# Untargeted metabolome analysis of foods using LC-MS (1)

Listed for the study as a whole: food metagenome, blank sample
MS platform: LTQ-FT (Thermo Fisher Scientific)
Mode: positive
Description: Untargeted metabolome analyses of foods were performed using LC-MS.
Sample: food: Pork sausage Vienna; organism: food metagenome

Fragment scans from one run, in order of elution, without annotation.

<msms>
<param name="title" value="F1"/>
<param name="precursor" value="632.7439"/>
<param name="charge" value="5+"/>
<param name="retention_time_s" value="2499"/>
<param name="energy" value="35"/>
<peak_mz>415.4919 473.8085 474.6642 694.2025 701.6455 731.3817 732.5278 739.1587 740.0101 751.2369 778.0630 778.8043 800.9479 801.9954 831.0842 946.2684 1845.0699 1965.7264 1968.9510 1983.3962 1991.1105 1999.0897</peak_mz>
<ab>0.699 0.146 0.060 0.204 0.069 0.070 0.076 0.269 0.112 0.086 1.000 0.384 0.083 0.079 0.119 0.061 0.100 0.361 0.299 0.064 0.102 0.077</ab>
</msms>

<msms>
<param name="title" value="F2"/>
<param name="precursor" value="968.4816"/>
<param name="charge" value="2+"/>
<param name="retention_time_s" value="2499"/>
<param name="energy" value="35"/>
<peak_mz>742.4695 808.9775 835.5665 840.8554 849.4717 867.7656 893.2438 901.9016 902.5058 911.2394 912.0972 920.2523 948.1729 951.1665 954.9240 1067.1918 1122.1824 1160.8137 1217.5298 1460.8986 1872.8289 1921.8928</peak_mz>
<ab>0.152 0.182 0.155 0.125 0.225 0.397 0.351 0.467 0.271 0.723 0.117 0.215 0.170 0.166 0.136 0.133 0.122 0.349 0.327 0.333 1.000 0.374</ab>
</msms>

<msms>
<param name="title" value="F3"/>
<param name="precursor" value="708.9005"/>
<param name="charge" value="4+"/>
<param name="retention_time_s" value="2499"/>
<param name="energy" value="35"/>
<peak_mz>471.1974 665.7683 669.8594 672.5328 683.6238 745.7780 750.7502 782.5571 788.4291 818.2954 858.8224 887.0842 896.5013 922.8283 979.7095 1892.3129 1917.4662 1976.5963 1980.6908 1987.4441 1989.3948 1997.5692</peak_mz>
<ab>0.056 0.056 0.044 0.191 0.049 0.045 0.086 0.042 0.249 0.036 0.166 0.042 1.000 0.090 0.042 0.037 0.052 0.049 0.045 0.167 0.040 0.046</ab>
</msms>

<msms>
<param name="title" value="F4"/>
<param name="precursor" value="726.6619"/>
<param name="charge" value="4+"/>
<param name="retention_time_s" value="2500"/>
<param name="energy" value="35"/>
<peak_mz>471.4188 662.6462 683.4725 690.5258 712.0919 714.3109 768.5442 774.3043 805.9955 812.0173 882.4432 883.1487 920.1530 936.3562 1217.4711 1757.2589 1884.5741 1895.5641 1926.0719 1953.2611 1966.4989 1995.0673</peak_mz>
<ab>0.054 0.046 0.037 0.186 0.052 0.050 0.039 0.088 0.053 0.450 0.321 0.047 1.000 0.058 0.044 0.102 0.063 0.040 0.295 0.053 0.045 0.590</ab>
</msms>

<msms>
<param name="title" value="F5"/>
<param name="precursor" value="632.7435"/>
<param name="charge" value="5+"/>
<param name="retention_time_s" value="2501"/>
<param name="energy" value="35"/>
<peak_mz>406.4190 415.5225 474.0483 554.6873 603.4937 693.6963 694.5142 702.5296 732.9002 739.1581 750.6662 777.7955 778.4401 800.8992 830.8505 832.6296 865.4622 938.8821 946.6416 947.6928 1978.7346 1999.1653</peak_mz>
<ab>0.077 0.723 0.272 0.182 0.080 0.141 0.107 0.057 0.082 0.299 0.094 0.452 1.000 0.108 0.060 0.089 0.061 0.081 0.076 0.062 0.342 0.070</ab>
</msms>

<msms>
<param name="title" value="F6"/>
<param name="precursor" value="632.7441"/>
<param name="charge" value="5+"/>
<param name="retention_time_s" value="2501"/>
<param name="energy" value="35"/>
<peak_mz>415.5519 474.0349 554.8286 603.4996 694.0908 739.2406 751.2427 778.1959 779.0843 801.1950 831.0952 832.2477 865.5007 946.7139 1832.0018 1962.4435 1967.1168 1970.6755 1971.6056 1986.8463 1989.9269 1993.1383</peak_mz>
<ab>0.703 0.280 0.069 0.099 0.191 0.266 0.108 1.000 0.198 0.067 0.073 0.103 0.079 0.072 0.073 0.490 0.320 0.092 0.115 0.085 0.307 0.081</ab>
</msms>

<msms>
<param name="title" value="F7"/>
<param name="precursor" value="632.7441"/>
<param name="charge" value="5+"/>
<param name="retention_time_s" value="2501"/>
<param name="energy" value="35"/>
<peak_mz>415.4554 474.0119 554.7958 603.2403 693.8201 694.5908 701.9052 739.1500 750.5414 778.1706 801.0375 831.1124 832.3910 938.5266 939.2269 946.6437 1918.4825 1966.1224 1966.9926 1972.0856 1995.3514 1997.9840</peak_mz>
<ab>0.515 0.096 0.062 0.060 0.088 0.053 0.040 0.195 0.064 1.000 0.030 0.055 0.052 0.042 0.030 0.051 0.033 0.038 0.036 0.031 0.033 0.037</ab>
</msms>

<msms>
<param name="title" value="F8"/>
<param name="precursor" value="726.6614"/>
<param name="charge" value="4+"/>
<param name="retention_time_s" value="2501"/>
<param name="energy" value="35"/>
<peak_mz>471.1517 584.3076 683.6866 690.3799 691.0665 693.5367 774.6005 779.3532 806.1656 812.0634 820.2582 882.4505 896.6815 911.0147 913.9332 914.5446 920.3430 1883.6648 1919.8118 1976.0105 1988.1648 1995.2946</peak_mz>
<ab>0.043 0.027 0.055 0.093 0.061 0.024 0.086 0.025 0.027 0.325 0.023 0.284 0.027 0.023 0.024 0.074 1.000 0.044 0.024 0.030 0.232 0.082</ab>
</msms>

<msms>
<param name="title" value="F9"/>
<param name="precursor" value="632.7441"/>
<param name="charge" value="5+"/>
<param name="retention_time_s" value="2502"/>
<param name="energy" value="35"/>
<peak_mz>406.6251 415.4614 474.0090 554.7440 603.2691 693.8770 694.7844 731.6052 732.5128 738.8856 739.4858 750.7075 772.8633 777.9611 778.6930 780.7927 831.2864 832.2969 865.1214 866.0125 946.7923 1885.6471</peak_mz>
<ab>0.092 0.805 0.217 0.078 0.051 0.199 0.067 0.056 0.052 0.111 0.183 0.127 0.056 1.000 0.523 0.078 0.136 0.099 0.053 0.056 0.076 0.056</ab>
</msms>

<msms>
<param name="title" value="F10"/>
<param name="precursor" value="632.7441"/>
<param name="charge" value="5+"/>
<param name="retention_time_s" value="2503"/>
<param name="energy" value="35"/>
<peak_mz>406.4509 415.4156 473.8148 554.6271 603.4537 644.7567 693.9916 702.0887 739.1211 739.7799 750.7042 777.8270 778.4308 780.9346 801.6207 832.0974 832.7796 865.4521 938.7936 946.5068 947.5982 1979.8092</peak_mz>
<ab>0.070 0.854 0.137 0.188 0.074 0.060 0.243 0.133 0.298 0.076 0.145 0.438 1.000 0.072 0.055 0.055 0.064 0.069 0.091 0.115 0.070 0.099</ab>
</msms>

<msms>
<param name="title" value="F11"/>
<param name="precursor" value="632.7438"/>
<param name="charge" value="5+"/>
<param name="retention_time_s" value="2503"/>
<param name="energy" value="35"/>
<peak_mz>406.4402 415.3704 415.9811 474.0076 554.6390 603.5372 693.7276 701.8069 732.6496 739.0186 739.6688 750.2901 750.9672 778.3047 800.9794 831.2595 832.0034 832.6159 853.5752 938.7955 946.6006 1857.7566</peak_mz>
<ab>0.062 0.404 0.172 0.106 0.116 0.046 0.114 0.046 0.042 0.130 0.108 0.058 0.082 1.000 0.044 0.061 0.039 0.046 0.044 0.087 0.053 0.040</ab>
</msms>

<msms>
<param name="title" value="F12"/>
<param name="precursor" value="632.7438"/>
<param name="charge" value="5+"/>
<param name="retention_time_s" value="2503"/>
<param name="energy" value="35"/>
<peak_mz>406.5256 415.4691 416.3993 474.0801 554.6244 603.4707 693.8884 694.7122 701.6351 702.3619 739.1523 739.9557 751.2099 772.0971 777.8271 778.5042 801.0817 831.1868 832.3868 938.6996 946.6990 1956.6569</peak_mz>
<ab>0.077 0.831 0.059 0.219 0.107 0.079 0.173 0.085 0.064 0.055 0.332 0.111 0.102 0.067 0.547 1.000 0.070 0.101 0.073 0.063 0.074 0.070</ab>
</msms>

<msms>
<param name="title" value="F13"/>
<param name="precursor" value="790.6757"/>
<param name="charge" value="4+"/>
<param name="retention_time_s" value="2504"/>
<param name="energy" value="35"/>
<peak_mz>474.0535 694.2846 738.9443 739.5599 750.8182 778.2344 780.7344 829.4920 830.7262 831.5647 887.4034 888.0717 937.2937 946.6100 947.6644 994.5527 1107.8221 1108.8125 1166.3949 1940.3292 1952.2854 1970.3693</peak_mz>
<ab>0.172 0.228 0.346 0.288 0.144 0.142 0.153 0.231 0.127 0.179 0.159 0.239 0.110 0.279 0.171 0.127 0.297 0.247 0.254 0.193 0.173 1.000</ab>
</msms>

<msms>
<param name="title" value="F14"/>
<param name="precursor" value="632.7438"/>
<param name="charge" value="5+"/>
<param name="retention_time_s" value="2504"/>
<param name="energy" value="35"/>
<peak_mz>415.3219 415.9988 473.7800 474.5196 554.4544 603.4828 693.7318 694.4851 701.8821 739.0281 739.6604 750.6352 778.1730 779.1116 833.7768 938.5762 1003.0204 1863.8280 1939.0338 1988.2991 1989.5609 1997.9384</peak_mz>
<ab>0.483 0.180 0.135 0.056 0.081 0.059 0.140 0.064 0.074 0.156 0.070 0.079 1.000 0.094 0.050 0.052 0.052 0.103 0.113 0.104 0.770 0.131</ab>
</msms>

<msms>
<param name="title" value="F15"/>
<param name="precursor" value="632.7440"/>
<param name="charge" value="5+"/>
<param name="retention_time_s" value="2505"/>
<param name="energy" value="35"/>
<peak_mz>406.3094 415.5085 473.9542 554.7181 603.5327 693.8210 694.6991 739.0712 740.1649 750.6566 772.3123 777.9827 778.7307 781.1330 830.0102 831.1580 831.9774 865.3148 938.8751 946.6043 947.7361 1962.0668</peak_mz>
<ab>0.091 1.000 0.255 0.282 0.096 0.154 0.119 0.325 0.078 0.208 0.105 0.997 0.471 0.081 0.111 0.113 0.113 0.092 0.069 0.099 0.071 0.294</ab>
</msms>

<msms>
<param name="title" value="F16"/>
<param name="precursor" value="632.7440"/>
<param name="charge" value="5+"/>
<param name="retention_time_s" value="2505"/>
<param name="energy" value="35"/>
<peak_mz>406.3997 415.4830 416.5325 473.9329 554.4792 603.4634 693.8868 694.7834 739.0070 739.6725 750.5668 751.4261 771.9708 777.9955 778.7830 801.2371 831.3746 832.4128 946.4964 1873.7795 1937.6595 1963.3434</peak_mz>
<ab>0.055 0.790 0.073 0.230 0.087 0.054 0.102 0.077 0.260 0.154 0.079 0.078 0.061 1.000 0.450 0.056 0.120 0.094 0.080 0.107 0.060 0.218</ab>
</msms>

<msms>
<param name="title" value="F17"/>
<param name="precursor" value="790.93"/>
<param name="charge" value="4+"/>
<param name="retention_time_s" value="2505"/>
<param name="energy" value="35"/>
<peak_mz>473.7954 693.7598 738.9476 739.5723 750.3392 772.1036 777.5480 778.2557 780.5340 829.5464 830.8118 831.5704 887.6857 937.3539 946.6122 1107.8762 1108.8315 1166.4408 1943.9978 1967.7382 1972.0135 1978.5750</peak_mz>
<ab>0.312 0.362 1.000 0.598 0.242 0.235 0.285 0.535 0.312 0.592 0.322 0.475 0.529 0.225 0.676 0.922 0.247 0.500 0.461 0.216 0.305 0.255</ab>
</msms>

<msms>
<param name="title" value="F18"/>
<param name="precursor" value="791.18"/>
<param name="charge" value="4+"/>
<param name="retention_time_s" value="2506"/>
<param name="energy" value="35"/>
<peak_mz>473.9257 694.0280 738.9252 739.8315 750.8713 778.1100 780.7658 829.6219 830.8555 831.6599 887.8724 937.3890 946.6066 1107.9976 1108.9456 1166.3546 1915.2728 1940.9534 1954.9857 1966.0863 1980.1910 1984.5712</peak_mz>
<ab>0.380 0.246 0.951 0.392 0.340 0.428 0.206 0.352 0.447 0.259 0.459 0.240 0.704 0.877 0.346 0.214 0.222 0.873 0.324 1.000 0.228 0.386</ab>
</msms>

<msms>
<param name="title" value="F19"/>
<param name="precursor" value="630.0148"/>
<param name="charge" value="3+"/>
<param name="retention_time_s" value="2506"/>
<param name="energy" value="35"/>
<peak_mz>228.0392 552.5439 553.2708 554.6655 564.0979 592.1790 691.6873 831.2900 832.2328</peak_mz>
<ab>0.058 0.056 0.020 0.499 0.027 0.020 0.028 1.000 0.044</ab>
</msms>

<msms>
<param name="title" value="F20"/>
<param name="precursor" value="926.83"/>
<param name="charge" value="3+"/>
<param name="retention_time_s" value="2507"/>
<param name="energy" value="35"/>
<peak_mz>389.3848 800.5864 810.0457 899.4059 908.6110 910.4982 913.8851 963.4774 1129.4402 1130.0876 1138.5989 1139.2758 1177.6704 1186.1743 1186.8022 1195.3970 1259.4009 1316.5189 1893.5535 1970.5253 1981.7738 1983.6803</peak_mz>
<ab>0.109 0.084 0.062 0.091 0.087 0.085 0.079 0.076 0.099 0.094 0.189 0.168 0.081 0.197 0.169 0.754 0.771 0.178 0.092 1.000 0.247 0.090</ab>
</msms>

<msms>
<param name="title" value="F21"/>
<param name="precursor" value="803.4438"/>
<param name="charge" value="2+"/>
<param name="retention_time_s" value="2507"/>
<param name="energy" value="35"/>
<peak_mz>423.4115 494.4396 657.5095 698.6390 744.4205 747.2380 764.3054 772.6891 773.5974 786.1755 866.9377 886.5858 933.5923 1112.6896 1131.5221 1183.6704 1184.6572 1244.7969 1245.8209 1372.8182 1395.7452 1396.8895</peak_mz>
<ab>0.112 0.153 0.094 0.460 0.243 1.000 0.155 0.353 0.081 0.084 0.088 0.091 0.082 0.326 0.140 0.276 0.179 0.498 0.127 0.081 0.344 0.239</ab>
</msms>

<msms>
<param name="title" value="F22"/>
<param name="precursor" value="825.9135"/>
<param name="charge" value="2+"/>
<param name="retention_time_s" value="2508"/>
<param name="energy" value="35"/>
<peak_mz>700.8568 709.9147 733.1113 736.8984 741.5479 750.4373 759.4828 779.9097 785.0643 788.8491 790.9203 900.5603 905.7829 948.5718 985.0466 1008.6597 1009.3826 1022.9658 1051.4600 1052.1479 1317.6442 1418.7472</peak_mz>
<ab>0.283 0.249 0.172 0.107 0.235 0.941 0.476 0.150 0.176 0.103 0.203 0.277 0.147 0.139 0.218 0.459 0.135 0.103 1.000 0.420 0.164 0.167</ab>
</msms>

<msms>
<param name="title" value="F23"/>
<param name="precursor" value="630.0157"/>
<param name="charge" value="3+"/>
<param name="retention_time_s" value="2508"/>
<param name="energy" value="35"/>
<peak_mz>199.9840 228.1594 446.1490 516.1981 535.8113 548.4814 552.6481 554.5405 556.4736 584.1925 612.5649 614.7751 620.4634 738.6203 745.6684 785.0879 828.4083 831.2638 835.6180 1806.7189 1841.7532 1851.1106</peak_mz>
<ab>0.040 0.069 0.025 0.024 0.059 0.054 0.105 0.355 0.024 0.032 0.029 0.045 0.068 0.030 0.058 0.031 0.058 0.981 0.054 0.035 1.000 0.045</ab>
</msms>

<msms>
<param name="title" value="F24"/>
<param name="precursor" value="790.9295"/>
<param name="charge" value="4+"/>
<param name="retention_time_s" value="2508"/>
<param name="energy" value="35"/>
<peak_mz>473.8349 694.0176 739.1852 754.4352 772.6532 778.3746 829.6284 830.8519 831.7474 866.5800 888.0016 937.1984 938.3470 946.6258 947.5566 994.6018 1107.9059 1109.0112 1166.7791 1896.3210 1951.1625 1962.3207</peak_mz>
<ab>0.293 0.459 1.000 0.194 0.320 0.319 0.509 0.379 0.505 0.201 0.423 0.205 0.168 0.479 0.207 0.420 0.373 0.272 0.227 0.181 0.533 0.428</ab>
</msms>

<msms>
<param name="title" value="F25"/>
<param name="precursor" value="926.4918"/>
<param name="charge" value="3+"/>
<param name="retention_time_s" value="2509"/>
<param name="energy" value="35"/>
<peak_mz>389.3341 502.4042 800.6539 878.2868 908.0460 909.0671 963.6782 1053.7177 1089.6370 1129.9215 1138.7554 1159.7117 1177.1379 1186.0968 1186.7729 1195.4209 1246.7520 1259.0627 1259.7787 1316.5043 1978.8590 1981.5662</peak_mz>
<ab>0.137 0.087 0.068 0.063 0.113 0.082 0.070 0.069 0.058 0.126 0.212 0.101 0.085 0.144 0.313 1.000 0.077 0.263 0.411 0.193 0.122 0.163</ab>
</msms>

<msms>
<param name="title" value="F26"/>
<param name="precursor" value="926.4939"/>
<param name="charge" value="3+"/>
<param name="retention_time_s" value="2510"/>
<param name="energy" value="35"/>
<peak_mz>389.3281 502.4240 757.7560 810.1679 908.0942 908.8697 915.1892 1089.2367 1129.3298 1130.1073 1138.5645 1139.3304 1159.6827 1186.3295 1187.0404 1195.4485 1196.3317 1259.3793 1260.1019 1316.5042 1317.3214 1949.7970</peak_mz>
<ab>0.109 0.072 0.100 0.097 0.086 0.115 0.090 0.090 0.091 0.107 0.133 0.169 0.100 0.301 0.152 1.000 0.161 0.739 0.331 0.224 0.111 0.105</ab>
</msms>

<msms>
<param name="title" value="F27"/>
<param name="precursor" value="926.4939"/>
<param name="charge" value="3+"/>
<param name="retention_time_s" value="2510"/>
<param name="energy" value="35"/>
<peak_mz>389.2359 809.6846 831.6402 862.2967 890.1782 899.3566 1030.5491 1053.6678 1064.2522 1075.7339 1138.8175 1142.6321 1159.7728 1186.1851 1195.2255 1259.0197 1316.2966 1870.5736 1923.8505 1943.4352 1992.0226 1998.0094</peak_mz>
<ab>0.155 0.251 0.210 0.136 0.174 0.163 0.171 0.131 0.150 0.146 0.475 0.129 0.153 0.688 0.590 0.975 0.201 0.569 0.157 0.499 1.000 0.154</ab>
</msms>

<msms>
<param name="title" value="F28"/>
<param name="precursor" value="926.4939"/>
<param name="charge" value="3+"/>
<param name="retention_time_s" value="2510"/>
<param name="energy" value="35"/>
<peak_mz>389.2345 502.4394 757.5731 908.2087 1054.0173 1130.1519 1138.3845 1139.0522 1139.7560 1177.7407 1186.4462 1187.3459 1195.5779 1196.2778 1259.4675 1260.3783 1316.5192 1317.3350 1919.2843 1965.3041 1996.0348 1997.3806</peak_mz>
<ab>0.115 0.120 0.165 0.184 0.135 0.231 0.147 0.151 0.270 0.136 0.382 0.195 0.985 0.473 1.000 0.512 0.355 0.194 0.117 0.521 0.153 0.167</ab>
</msms>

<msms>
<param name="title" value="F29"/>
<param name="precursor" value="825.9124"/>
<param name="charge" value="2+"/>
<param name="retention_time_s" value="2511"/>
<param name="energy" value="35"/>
<peak_mz>700.8114 709.9061 741.5032 750.4745 757.6388 759.5023 762.3747 771.9022 781.4955 807.1922 869.9128 874.9595 900.3762 907.9286 956.4346 961.4807 1008.3392 1008.9594 1013.8928 1051.6573 1234.8762 1418.4762</peak_mz>
<ab>0.182 0.145 0.275 1.000 0.131 0.287 0.169 0.149 0.162 0.321 0.138 0.190 0.312 0.135 0.165 0.344 0.204 0.173 0.214 0.559 0.197 0.156</ab>
</msms>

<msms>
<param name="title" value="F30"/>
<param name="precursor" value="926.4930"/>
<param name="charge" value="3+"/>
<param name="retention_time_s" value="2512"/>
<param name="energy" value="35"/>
<peak_mz>389.2518 800.9477 810.2557 839.9083 878.2221 883.7454 899.3584 908.1304 914.8726 1068.5569 1116.3862 1130.0458 1138.7834 1159.7555 1186.3881 1195.4515 1259.3684 1316.5316 1863.7288 1886.1029 1912.9349 1976.1135</peak_mz>
<ab>0.071 0.191 0.100 0.096 0.073 0.067 0.086 0.115 0.142 0.064 0.080 0.129 0.205 0.108 0.500 0.735 1.000 0.198 0.081 0.073 0.111 0.082</ab>
</msms>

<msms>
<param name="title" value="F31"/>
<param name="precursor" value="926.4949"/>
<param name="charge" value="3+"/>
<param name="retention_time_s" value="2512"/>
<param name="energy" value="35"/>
<peak_mz>389.2682 502.4302 801.0296 809.8923 908.1170 1053.8384 1129.5245 1130.1624 1138.5725 1139.2000 1159.7551 1177.2854 1186.4492 1187.3242 1195.3823 1196.1713 1259.0887 1259.8879 1316.2673 1317.0566 1936.2424 1992.5966</peak_mz>
<ab>0.088 0.099 0.161 0.095 0.169 0.126 0.092 0.147 0.170 0.240 0.118 0.077 0.523 0.157 1.000 0.230 0.602 0.748 0.141 0.190 0.080 0.300</ab>
</msms>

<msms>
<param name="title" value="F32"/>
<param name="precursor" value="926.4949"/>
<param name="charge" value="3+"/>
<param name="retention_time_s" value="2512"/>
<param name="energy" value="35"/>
<peak_mz>389.3024 800.9302 809.9426 907.8946 915.0044 1129.6985 1138.6935 1142.8634 1159.6129 1177.2904 1186.1560 1195.1681 1259.1331 1316.4813 1850.4291 1963.8458 1969.9294 1973.9757 1975.7047 1983.9110 1984.7917 1997.2137</peak_mz>
<ab>0.074 0.099 0.119 0.106 0.147 0.149 0.183 0.084 0.101 0.128 0.412 0.931 1.000 0.142 0.115 0.084 0.406 0.083 0.148 0.075 0.348 0.118</ab>
</msms>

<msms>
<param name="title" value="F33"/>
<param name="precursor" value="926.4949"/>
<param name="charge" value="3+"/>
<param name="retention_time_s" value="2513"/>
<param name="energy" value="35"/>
<peak_mz>389.2680 502.3495 800.8896 810.1251 878.6205 907.9736 908.8491 915.4841 1054.0309 1130.0505 1138.8647 1139.6196 1160.6655 1186.4407 1187.1470 1195.5463 1196.1517 1259.7188 1260.7544 1316.6456 1946.3738 1967.6307</peak_mz>
<ab>0.148 0.084 0.098 0.088 0.079 0.084 0.138 0.126 0.087 0.170 0.184 0.117 0.079 0.256 0.201 0.839 0.374 1.000 0.086 0.181 0.092 0.169</ab>
</msms>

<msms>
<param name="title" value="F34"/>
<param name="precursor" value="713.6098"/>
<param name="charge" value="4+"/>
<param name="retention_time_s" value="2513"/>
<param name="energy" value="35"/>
<peak_mz>599.8657 648.9183 652.9639 677.2268 680.7273 753.3410 766.4025 799.3787 825.7117 837.7802 864.0674 864.7987 870.0241 870.6264 871.6385 1148.7722 1174.1138 1924.2751 1954.6814 1961.4240 1966.3126 1998.0725</peak_mz>
<ab>0.046 0.041 0.128 0.353 0.048 0.030 0.023 0.029 0.027 0.024 0.037 0.028 1.000 0.673 0.042 0.030 0.023 0.023 0.025 0.129 0.028 0.053</ab>
</msms>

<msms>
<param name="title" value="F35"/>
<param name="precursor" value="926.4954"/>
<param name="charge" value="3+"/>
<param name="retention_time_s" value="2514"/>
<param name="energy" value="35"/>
<peak_mz>389.4002 748.5795 800.9813 810.3030 878.3031 908.3631 1089.0725 1129.5605 1130.3730 1138.8717 1142.8666 1159.6672 1186.1812 1186.9952 1195.4136 1196.2654 1258.8894 1259.7751 1316.6451 1317.3766 1963.2361 1991.5471</peak_mz>
<ab>0.119 0.082 0.157 0.158 0.091 0.142 0.089 0.201 0.142 0.597 0.130 0.101 0.247 0.157 1.000 0.283 0.355 0.985 0.198 0.104 0.361 0.256</ab>
</msms>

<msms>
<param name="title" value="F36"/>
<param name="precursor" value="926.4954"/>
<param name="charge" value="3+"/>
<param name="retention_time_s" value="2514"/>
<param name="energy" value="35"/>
<peak_mz>389.2408 809.9989 873.5166 875.0889 899.1549 907.8875 914.9026 963.4551 1089.0021 1129.7448 1138.6862 1143.5452 1159.6385 1176.9854 1186.1443 1195.1260 1259.1410 1316.3107 1745.3835 1928.9232 1941.0790 1987.6071</peak_mz>
<ab>0.145 0.224 0.099 0.118 0.098 0.216 0.100 0.125 0.113 0.157 0.338 0.118 0.174 0.099 0.333 0.920 1.000 0.326 0.130 0.262 0.195 0.169</ab>
</msms>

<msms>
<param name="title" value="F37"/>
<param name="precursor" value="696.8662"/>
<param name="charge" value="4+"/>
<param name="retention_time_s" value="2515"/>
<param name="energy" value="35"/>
<peak_mz>492.5049 647.0711 686.3777 715.8322 738.1293 745.2397 766.8618 771.0972 794.8052 808.5829 818.0788 821.3987 841.5574 842.7501 851.1608 878.9517 889.5149 949.9872 1006.8063 1056.2892 1212.5997 1998.5808</peak_mz>
<ab>0.206 0.881 0.248 0.137 1.000 0.149 0.227 0.380 0.219 0.196 0.250 0.181 0.143 0.301 0.264 0.172 0.255 0.186 0.468 0.335 0.323 0.261</ab>
</msms>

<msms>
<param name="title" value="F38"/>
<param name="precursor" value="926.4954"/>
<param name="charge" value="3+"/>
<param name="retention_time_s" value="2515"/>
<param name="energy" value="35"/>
<peak_mz>389.2118 801.3345 809.8885 882.2495 908.3641 909.3638 915.3455 1130.0422 1139.3108 1178.1172 1186.5303 1187.2932 1195.8074 1196.7773 1259.4670 1260.1047 1307.7477 1316.7667 1904.9716 1931.1100 1961.1716 1971.2415</peak_mz>
<ab>0.098 0.141 0.164 0.103 0.192 0.122 0.154 0.214 0.219 0.139 0.362 0.316 1.000 0.147 0.783 0.461 0.119 0.386 0.188 0.473 0.099 0.179</ab>
</msms>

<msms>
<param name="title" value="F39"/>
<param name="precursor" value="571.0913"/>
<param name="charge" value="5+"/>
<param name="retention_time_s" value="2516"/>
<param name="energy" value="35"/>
<peak_mz>245.1657 393.9095 450.0834 522.6671 542.1316 542.7563 599.7906 648.5460 653.0695 654.3660 677.2578 732.8535 766.8122 799.9266 1864.1956 1866.0453 1962.4381 1968.9803 1986.3381</peak_mz>
<ab>0.038 0.023 0.020 0.093 0.097 0.024 0.038 0.035 1.000 0.021 0.048 0.028 0.051 0.041 0.028 0.027 0.069 0.031 0.105</ab>
</msms>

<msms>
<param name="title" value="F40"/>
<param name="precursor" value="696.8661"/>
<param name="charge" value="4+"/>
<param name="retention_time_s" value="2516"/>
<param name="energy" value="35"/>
<peak_mz>646.9266 647.8915 658.2411 738.5534 785.5267 788.6023 829.1057 889.6311 1007.0148 1872.1556 1884.3373 1895.2863 1901.2078 1906.2615 1924.7523 1935.4408 1955.9431 1964.8141 1968.3231 1973.9446 1984.8914 1995.6998</peak_mz>
<ab>0.396 0.126 0.079 0.117 0.087 0.080 0.114 0.140 0.133 0.306 0.180 1.000 0.106 0.128 0.415 0.557 0.352 0.090 0.135 0.769 0.162 0.175</ab>
</msms>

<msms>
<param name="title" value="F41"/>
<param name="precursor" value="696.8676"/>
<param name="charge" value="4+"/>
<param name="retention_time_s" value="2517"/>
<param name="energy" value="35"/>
<peak_mz>492.5630 639.4628 647.1248 738.2067 770.9399 795.2032 799.1262 808.2792 889.3806 950.3885 1006.8528 1212.9659 1292.7181 1892.0862 1893.1091 1905.5286 1918.5940 1952.6736 1958.4908 1972.3772 1982.3910 1986.6735</peak_mz>
<ab>0.268 0.129 0.427 0.885 0.202 0.131 0.110 0.161 0.179 0.141 0.314 0.157 0.105 0.164 0.109 0.299 0.176 0.104 0.268 0.129 0.162 1.000</ab>
</msms>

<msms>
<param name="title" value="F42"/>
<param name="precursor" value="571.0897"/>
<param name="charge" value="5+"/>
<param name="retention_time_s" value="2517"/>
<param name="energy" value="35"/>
<peak_mz>522.5005 542.1697 599.6885 648.7003 653.1047 677.6642 800.4341 1872.2484 1902.4587 1939.7035 1941.6390 1958.1512 1967.9314 1980.1923</peak_mz>
<ab>0.021 0.255 0.052 0.050 1.000 0.035 0.026 0.051 0.022 0.034 0.065 0.090 0.069 0.021</ab>
</msms>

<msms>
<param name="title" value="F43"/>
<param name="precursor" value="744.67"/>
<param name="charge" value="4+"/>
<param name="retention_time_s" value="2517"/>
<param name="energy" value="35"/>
<peak_mz>643.7802 670.1049 720.8636 722.2908 728.0262 774.3129 779.1328 812.1334 842.1002 844.2645 845.8846 857.9459 882.4226 920.1456 929.0214 1280.8224 1884.8879 1915.7799 1970.5885 1975.8207 1985.3977 1998.3630</peak_mz>
<ab>0.039 0.057 0.059 0.198 0.044 0.061 0.041 0.090 0.045 0.071 0.077 0.044 0.043 0.309 0.044 0.041 0.047 0.065 0.074 0.038 1.000 0.044</ab>
</msms>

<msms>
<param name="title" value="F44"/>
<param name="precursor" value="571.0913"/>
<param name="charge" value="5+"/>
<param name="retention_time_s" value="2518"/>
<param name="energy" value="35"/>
<peak_mz>522.5940 542.0710 561.6947 599.8774 653.0311 654.5340 677.2520 766.7798 799.5552 837.6099 1890.0242 1902.7384 1930.4105 1936.1726 1937.4603 1947.7799 1962.9519 1977.9139 1982.4343 1991.4608</peak_mz>
<ab>0.085 0.232 0.028 0.032 1.000 0.026 0.033 0.028 0.031 0.024 0.039 0.068 0.038 0.042 0.023 0.116 0.029 0.025 0.022 0.089</ab>
</msms>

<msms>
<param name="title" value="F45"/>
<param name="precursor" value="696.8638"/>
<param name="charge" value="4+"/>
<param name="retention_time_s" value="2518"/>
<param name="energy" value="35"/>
<peak_mz>492.4831 629.6286 638.4261 646.9163 674.6297 681.2861 685.8678 737.9790 738.6520 747.3425 770.9525 794.7297 799.3858 842.6705 851.3969 1006.4524 1007.1536 1056.0883 1212.1018 1292.7035 1821.4740 1997.4615</peak_mz>
<ab>0.357 0.183 0.312 0.666 0.204 0.236 0.188 0.798 0.338 0.298 0.387 0.379 0.274 0.257 0.451 0.245 0.253 0.343 0.339 0.239 0.223 1.000</ab>
</msms>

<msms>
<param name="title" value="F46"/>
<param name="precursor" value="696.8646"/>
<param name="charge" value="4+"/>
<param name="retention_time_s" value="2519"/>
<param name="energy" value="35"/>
<peak_mz>492.5538 647.2604 671.4842 685.5489 687.7719 716.1151 738.0023 738.7676 771.0631 794.8488 808.8038 842.0845 851.2128 852.1614 889.5170 1006.7327 1007.8162 1212.5560 1293.7157 1951.7870 1962.1342 1998.4000</peak_mz>
<ab>0.470 0.830 0.194 0.265 0.194 0.318 0.938 0.549 0.242 0.189 0.281 0.269 0.211 0.174 0.451 0.569 0.218 0.175 0.311 1.000 0.238 0.223</ab>
</msms>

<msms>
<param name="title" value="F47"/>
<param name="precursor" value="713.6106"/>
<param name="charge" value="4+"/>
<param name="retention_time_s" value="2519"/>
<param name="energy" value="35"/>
<peak_mz>599.8583 652.8882 675.6104 676.4658 677.2929 699.8162 753.2836 767.0147 799.4221 826.2206 841.4499 863.9860 864.6457 870.0895 870.7471 1894.1788 1911.0417 1916.3558 1981.9348 1984.3718 1988.1490 1997.2419</peak_mz>
<ab>0.064 0.205 0.027 0.027 0.355 0.042 0.023 0.027 0.068 0.057 0.024 0.049 0.053 1.000 0.729 0.030 0.023 0.043 0.049 0.034 0.044 0.218</ab>
</msms>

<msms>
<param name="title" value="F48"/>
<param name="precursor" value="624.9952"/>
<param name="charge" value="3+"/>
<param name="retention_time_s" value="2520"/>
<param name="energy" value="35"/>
<peak_mz>415.2419 416.3395 501.5289 537.9654 550.9158 557.3163 559.6511 568.3242 587.5045 588.1673 599.6409 601.8623 607.0753 687.3347 721.2792 730.0051 730.9308 751.0924 751.8901 814.9630 880.7764 958.4678</peak_mz>
<ab>0.903 0.151 0.159 0.380 0.136 0.241 0.175 0.183 0.441 0.135 0.187 0.156 0.132 1.000 0.274 0.915 0.218 0.719 0.413 0.440 0.143 0.193</ab>
</msms>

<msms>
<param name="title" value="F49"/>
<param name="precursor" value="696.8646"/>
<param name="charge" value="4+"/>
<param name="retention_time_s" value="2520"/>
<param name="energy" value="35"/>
<peak_mz>492.4576 590.1684 638.1382 647.0628 715.9636 738.0352 747.3405 777.4451 794.6594 808.5152 842.6701 851.1382 889.3889 922.0543 950.2582 1006.6611 1056.2501 1155.6674 1212.2052 1756.0936 1933.7054 1992.2352</peak_mz>
<ab>0.198 0.153 0.174 0.918 0.138 1.000 0.163 0.138 0.234 0.301 0.131 0.290 0.300 0.127 0.164 0.481 0.250 0.127 0.194 0.355 0.712 0.595</ab>
</msms>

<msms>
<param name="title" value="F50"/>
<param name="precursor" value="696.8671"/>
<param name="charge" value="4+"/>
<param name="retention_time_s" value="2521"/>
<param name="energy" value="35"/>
<peak_mz>492.4302 639.2576 647.0684 671.7538 681.4771 715.8590 738.1661 739.1150 770.9265 794.9123 808.8427 848.4919 851.2558 851.9517 889.6555 1006.5543 1007.4373 1212.3751 1874.1614 1984.6970 1997.6189 1999.0812</peak_mz>
<ab>0.159 0.127 0.610 0.190 0.227 0.131 1.000 0.144 0.269 0.188 0.190 0.116 0.255 0.123 0.137 0.328 0.138 0.176 0.123 0.121 0.255 0.234</ab>
</msms>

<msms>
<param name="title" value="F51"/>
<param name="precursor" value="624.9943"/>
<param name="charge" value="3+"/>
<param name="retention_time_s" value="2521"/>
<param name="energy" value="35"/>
<peak_mz>415.3240 416.3190 494.9326 537.9202 557.0980 561.4244 587.6339 613.6644 643.3723 673.6353 687.1407 688.1591 722.1788 730.2142 731.2321 748.3016 751.2921 752.0695 815.4435 816.2895 880.9778 958.5550</peak_mz>
<ab>0.755 0.107 0.119 0.224 0.111 0.111 0.396 0.131 0.173 0.139 1.000 0.177 0.126 0.973 0.168 0.559 0.750 0.182 0.293 0.114 0.140 0.117</ab>
</msms>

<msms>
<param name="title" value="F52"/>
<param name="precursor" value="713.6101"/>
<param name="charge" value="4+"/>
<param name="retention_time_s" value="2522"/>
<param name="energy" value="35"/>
<peak_mz>599.7112 648.7234 653.0274 677.2714 680.7726 701.8063 750.6496 766.5933 772.4367 774.2894 799.8226 821.6663 825.6558 864.0983 864.8687 869.8764 870.4885 871.6301 902.5623 1110.1433 1910.8522 1956.6047</peak_mz>
<ab>0.030 0.032 0.161 0.341 0.042 0.033 0.025 0.062 0.026 0.025 0.048 0.042 0.032 0.035 0.036 0.539 1.000 0.026 0.030 0.033 0.060 0.084</ab>
</msms>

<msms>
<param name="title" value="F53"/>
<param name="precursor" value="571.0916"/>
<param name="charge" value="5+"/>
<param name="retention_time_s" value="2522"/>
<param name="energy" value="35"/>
<peak_mz>450.3564 522.5275 523.2396 542.0762 599.7515 619.6646 637.7730 648.4748 653.0384 766.4238 799.5999 837.5850 1895.3308 1988.5880</peak_mz>
<ab>0.033 0.099 0.021 0.181 0.037 0.045 0.027 0.025 1.000 0.029 0.040 0.025 0.026 0.046</ab>
</msms>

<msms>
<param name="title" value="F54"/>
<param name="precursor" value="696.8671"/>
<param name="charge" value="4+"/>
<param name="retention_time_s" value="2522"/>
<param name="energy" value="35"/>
<peak_mz>492.4835 638.3736 639.3199 647.1444 671.4030 738.1791 755.2755 770.0940 770.9742 793.0186 794.4604 799.1940 808.4588 889.2607 950.1898 1006.5093 1850.5961 1899.0712 1903.5536 1971.9109 1976.8839 1986.0406</peak_mz>
<ab>0.216 0.201 0.156 0.810 0.181 1.000 0.165 0.187 0.304 0.188 0.507 0.193 0.253 0.199 0.183 0.488 0.242 0.245 0.169 0.971 0.394 0.216</ab>
</msms>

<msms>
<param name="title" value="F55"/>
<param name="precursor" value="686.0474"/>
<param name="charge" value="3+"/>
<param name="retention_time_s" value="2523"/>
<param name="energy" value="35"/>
<peak_mz>368.2624 396.3149 474.8764 475.5788 531.5587 554.5851 600.0866 662.6052 673.9611 676.0589 677.3174 730.9807 758.0967 831.2197 832.1379 846.3270 887.6962 920.3588 944.8220 945.7953 948.5905 955.6932</peak_mz>
<ab>0.056 0.078 0.033 0.024 0.037 0.038 0.029 0.068 0.042 0.031 0.023 0.027 0.031 1.000 0.187 0.027 0.056 0.050 0.106 0.025 0.052 0.027</ab>
</msms>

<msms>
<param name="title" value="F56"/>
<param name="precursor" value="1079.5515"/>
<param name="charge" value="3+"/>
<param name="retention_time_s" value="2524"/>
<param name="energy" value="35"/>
<peak_mz>963.6072 986.6201 995.3729 1025.1755 1038.8809 1143.8984 1159.7257 1208.7383 1246.9258 1282.7786 1359.0861 1368.0365 1415.4302 1424.4380 1488.4022 1546.1559 1946.8676 1950.6691 1968.8204 1981.6281 1997.3606 1999.6661</peak_mz>
<ab>0.171 0.135 0.150 0.137 0.211 0.135 0.125 0.118 0.184 0.132 0.259 0.245 0.257 0.780 0.268 0.110 0.314 0.140 0.169 0.354 1.000 0.450</ab>
</msms>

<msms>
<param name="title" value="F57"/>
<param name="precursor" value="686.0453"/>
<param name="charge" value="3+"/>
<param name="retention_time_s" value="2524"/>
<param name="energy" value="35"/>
<peak_mz>368.2850 396.1874 475.2085 531.5943 554.5436 646.1474 662.7791 666.4234 729.0923 733.8962 738.7332 758.1855 792.3642 794.7234 831.2854 832.2985 887.7158 944.7731 948.7075 956.0784 1915.8595</peak_mz>
<ab>0.050 0.076 0.043 0.033 0.029 0.021 0.055 0.025 0.046 0.038 0.046 0.036 0.031 0.023 1.000 0.032 0.048 0.117 0.035 0.032 0.116</ab>
</msms>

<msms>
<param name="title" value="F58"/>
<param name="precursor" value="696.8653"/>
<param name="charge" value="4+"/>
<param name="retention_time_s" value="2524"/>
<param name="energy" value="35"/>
<peak_mz>492.5118 565.2390 647.0651 653.0894 665.2161 674.3307 677.0746 685.3101 731.6595 737.9838 770.6400 808.6464 818.0977 851.0801 929.2203 950.1892 978.9699 1006.5994 1212.1565 1939.8322 1961.4650 1973.4703</peak_mz>
<ab>0.447 0.239 0.792 0.316 0.235 0.207 0.207 0.234 0.242 0.757 0.223 0.416 0.237 0.277 0.207 0.381 0.374 0.414 0.372 0.234 0.658 1.000</ab>
</msms>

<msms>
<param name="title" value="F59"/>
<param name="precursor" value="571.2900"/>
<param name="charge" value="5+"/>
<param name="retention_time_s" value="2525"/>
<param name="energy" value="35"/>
<peak_mz>522.7977 538.2297 542.1238 550.1048 599.6835 619.7281 648.8673 652.9951 654.0762 677.3699 799.7560 1869.7141 1888.2878 1896.6024 1931.3947 1950.3473 1959.5184 1973.4227 1988.7029 1991.0265 1992.7966 1997.4291</peak_mz>
<ab>0.046 0.044 0.249 0.028 0.064 0.052 0.059 1.000 0.040 0.040 0.056 0.044 0.035 0.028 0.060 0.043 0.051 0.036 0.072 0.051 0.027 0.083</ab>
</msms>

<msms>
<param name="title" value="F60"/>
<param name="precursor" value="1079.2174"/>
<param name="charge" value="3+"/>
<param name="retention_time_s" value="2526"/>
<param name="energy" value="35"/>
<peak_mz>951.5219 963.6461 1030.7504 1038.7698 1137.0782 1143.8474 1159.6571 1246.7804 1317.9249 1318.7338 1359.0114 1367.9829 1415.7775 1424.2201 1424.8522 1425.4672 1488.4266 1489.2548 1519.1000 1920.6776 1991.8666 1995.2548</peak_mz>
<ab>0.245 0.237 0.377 0.306 0.292 0.291 0.674 0.370 0.262 0.279 0.409 0.896 0.474 0.951 1.000 0.321 0.721 0.638 0.239 0.850 0.933 0.253</ab>
</msms>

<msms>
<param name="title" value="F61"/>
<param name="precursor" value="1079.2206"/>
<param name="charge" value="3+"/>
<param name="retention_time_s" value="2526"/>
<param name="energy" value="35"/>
<peak_mz>916.6376 963.6891 995.6775 1030.1731 1031.0132 1038.9871 1039.7661 1159.7627 1246.6107 1282.6379 1318.0670 1358.7791 1367.9171 1404.8245 1406.9618 1415.4388 1424.5106 1488.5294 1519.5287 1927.2123 1941.8800 1984.4991</peak_mz>
<ab>0.140 0.131 0.159 0.348 0.236 0.279 0.180 0.308 0.153 0.158 0.237 0.202 0.431 0.162 0.135 0.614 1.000 0.655 0.180 0.151 0.156 0.467</ab>
</msms>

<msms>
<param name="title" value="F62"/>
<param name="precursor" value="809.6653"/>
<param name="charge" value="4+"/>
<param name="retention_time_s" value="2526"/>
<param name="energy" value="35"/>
<peak_mz>736.0807 766.5245 776.2453 791.4501 849.9443 871.9606 879.2385 912.1835 917.5516 949.9691 992.6127 995.6147 1021.9224 1137.0552 1368.0344 1424.3347 1906.9425 1919.1095 1924.5769 1976.6395 1982.9491 1988.4578</peak_mz>
<ab>0.195 0.180 0.255 0.207 0.210 0.203 0.543 0.452 0.207 0.638 0.225 0.190 0.195 0.386 0.438 0.347 0.301 0.188 0.229 0.173 0.543 1.000</ab>
</msms>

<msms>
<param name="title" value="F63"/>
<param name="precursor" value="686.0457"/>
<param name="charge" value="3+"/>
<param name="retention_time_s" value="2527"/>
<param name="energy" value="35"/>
<peak_mz>368.2513 396.3044 475.3417 662.6617 668.3918 731.0683 738.9424 749.7081 758.5831 775.8846 831.3051 832.1458 888.1373 944.7714 948.6741 955.8224 995.3760 1877.9871 1942.1639 1959.7366 1987.8839 1993.6921</peak_mz>
<ab>0.062 0.068 0.040 0.069 0.031 0.033 0.027 0.031 0.030 0.028 1.000 0.132 0.028 0.078 0.039 0.038 0.038 0.062 0.073 0.044 0.047 0.099</ab>
</msms>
